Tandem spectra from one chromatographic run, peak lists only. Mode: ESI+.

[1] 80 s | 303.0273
95.912  24; 190.005  59; 190.988  292; 200.973  116; 218.959  33; 218.983  999; 233.010  330; 261.006  30

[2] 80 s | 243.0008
136.000  28; 136.996  104; 154.010  28; 155.006  107; 162.993  20; 163.994  73; 164.991  239; 190.988  47; 191.006  27; 191.989  351; 192.965  41; 192.986  999; 218.984  33; 219.984  235; 220.981  858

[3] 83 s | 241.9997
134.999  115; 153.010  104; 162.994  283; 172.979  25; 190.989  999; 200.974  27; 218.984  900; 231.970  26

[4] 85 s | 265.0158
134.998  101; 144.983  23; 153.009  41; 162.993  171; 172.978  104; 190.988  731; 200.973  170; 218.983  999

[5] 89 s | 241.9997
134.998  110; 153.009  109; 162.993  291; 172.978  22; 190.988  999; 218.983  921

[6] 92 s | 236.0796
149.011  275; 162.043  999; 177.066  225; 202.952  36

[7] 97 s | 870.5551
122.924  405; 124.922  66; 206.885  385; 212.842  999; 214.840  521; 251.030  116; 274.873  65; 280.829  531; 282.828  202; 290.847  318; 296.803  929; 298.801  613; 364.791  455; 366.789  308; 375.210  63; 380.763  70; 382.761  170; 518.702  68

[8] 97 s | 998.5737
122.924  650; 190.911  235; 206.885  999; 212.843  54; 251.031  73; 258.899  82; 274.873  663; 275.304  40; 276.202  35; 290.847  554; 442.797  51; 633.027  39; 651.040  38

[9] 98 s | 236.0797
149.011  263; 162.043  999; 177.066  186; 236.080  20

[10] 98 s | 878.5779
122.924  338; 206.886  999; 244.901  30; 251.030  65; 290.848  342; 456.972  34

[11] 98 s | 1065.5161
122.924  689; 124.923  68; 190.912  69; 195.181  57; 206.886  824; 208.884  77; 251.030  67; 274.873  388; 276.868  65; 290.847  999; 292.846  190; 355.083  61; 358.835  125; 426.824  107; 442.794  168; 458.773  71; 587.263  61; 706.057  59

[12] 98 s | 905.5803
122.924  622; 124.922  46; 181.961  73; 190.912  115; 206.864  65; 206.886  999; 208.884  178; 208.972  80; 251.030  48; 274.873  355; 276.872  47; 290.812  65; 290.847  876; 291.851  44; 292.846  139; 358.832  60; 442.796  65; 698.140  40

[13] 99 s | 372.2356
95.060  380; 154.133  999; 175.119  57; 198.123  731

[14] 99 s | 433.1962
148.811  30; 149.011  583; 162.043  51; 177.066  242; 181.961  160; 192.089  87; 212.841  61; 222.769  27; 236.079  999; 329.898  25

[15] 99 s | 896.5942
122.924  767; 124.922  98; 190.912  105; 206.886  999; 208.884  155; 208.972  174; 258.743  54; 274.873  614; 276.873  67; 290.847  824; 291.976  54; 292.846  123; 292.934  64; 344.999  212

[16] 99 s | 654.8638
122.924  35; 206.885  22; 208.972  33; 235.057  223; 251.030  999; 251.055  22

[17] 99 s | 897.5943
122.924  811; 124.922  71; 181.961  60; 190.911  97; 206.885  999; 208.883  113; 208.972  276; 222.988  64; 274.873  399; 276.869  76; 290.847  763; 292.844  160; 315.899  60; 344.999  279; 698.499  59

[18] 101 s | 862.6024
112.895  32; 122.924  548; 151.170  22; 190.912  80; 206.886  999; 208.972  183; 222.988  166; 247.913  33; 251.031  42; 261.928  36; 274.873  156; 280.820  29; 282.817  31; 290.847  298; 344.997  35; 778.377  29

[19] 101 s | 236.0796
149.011  303; 162.043  999; 177.066  178

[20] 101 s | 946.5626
122.924  375; 190.912  79; 206.886  999; 208.972  186; 212.193  44; 222.988  215; 261.928  65; 264.844  47; 274.873  198; 290.811  51; 290.847  397; 329.913  38; 344.998  43; 424.079  37; 644.918  38

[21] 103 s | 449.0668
106.049  46; 112.895  21; 120.966  109; 150.977  43; 180.986  25; 185.042  387; 203.052  877; 261.928  66; 263.926  115; 365.105  999; 381.079  94

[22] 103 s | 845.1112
136.939  445; 148.939  286; 166.950  535; 178.951  29; 190.950  28; 196.961  194; 208.962  30; 238.971  47; 256.982  404; 261.927  34; 418.971  45; 419.035  999; 640.846  23

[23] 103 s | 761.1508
136.940  999; 148.940  570; 166.950  783; 178.950  76; 196.961  255; 208.961  54; 238.973  50; 247.912  32; 256.982  272; 261.928  63; 292.920  26; 343.246  29; 344.998  47; 419.035  271; 607.542  32

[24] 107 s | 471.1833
112.050  999; 173.504  164; 177.376  28; 184.063  38; 269.697  25; 288.203  255

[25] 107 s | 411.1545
104.106  999; 112.050  727; 184.064  852; 348.180  24

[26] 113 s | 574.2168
102.055  30; 103.075  21; 104.052  325; 118.086  31; 131.070  104; 133.032  500; 148.061  44; 150.058  999; 163.097  38; 486.904  22; 506.705  20

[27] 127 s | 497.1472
120.080  999; 149.059  52; 166.086  703; 319.754  65

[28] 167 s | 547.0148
139.002  71; 191.011  69; 216.992  285; 235.002  277; 239.013  306; 257.024  76; 264.992  92; 267.008  274; 283.002  482; 285.020  92; 292.987  114; 301.013  180; 310.998  927; 329.008  460; 336.978  358; 354.988  935; 372.998  999; 523.602  58

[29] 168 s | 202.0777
86.096  999; 106.472  26; 112.418  26; 173.500  136; 173.519  106

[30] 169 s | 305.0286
94.116  43; 144.081  37; 150.054  107; 150.967  42; 160.075  121; 162.092  43; 172.075  107; 174.091  903; 188.071  98; 190.086  413; 200.071  101; 216.065  544; 218.081  679; 219.175  56; 234.076  158; 262.071  999

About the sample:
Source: Sorghum bicolor
Instrument: Orbitrap Fusion
Strain: accession PI29
Method: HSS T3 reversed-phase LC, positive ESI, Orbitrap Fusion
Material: root
Project: Sorghum Root Metabolomics
Repository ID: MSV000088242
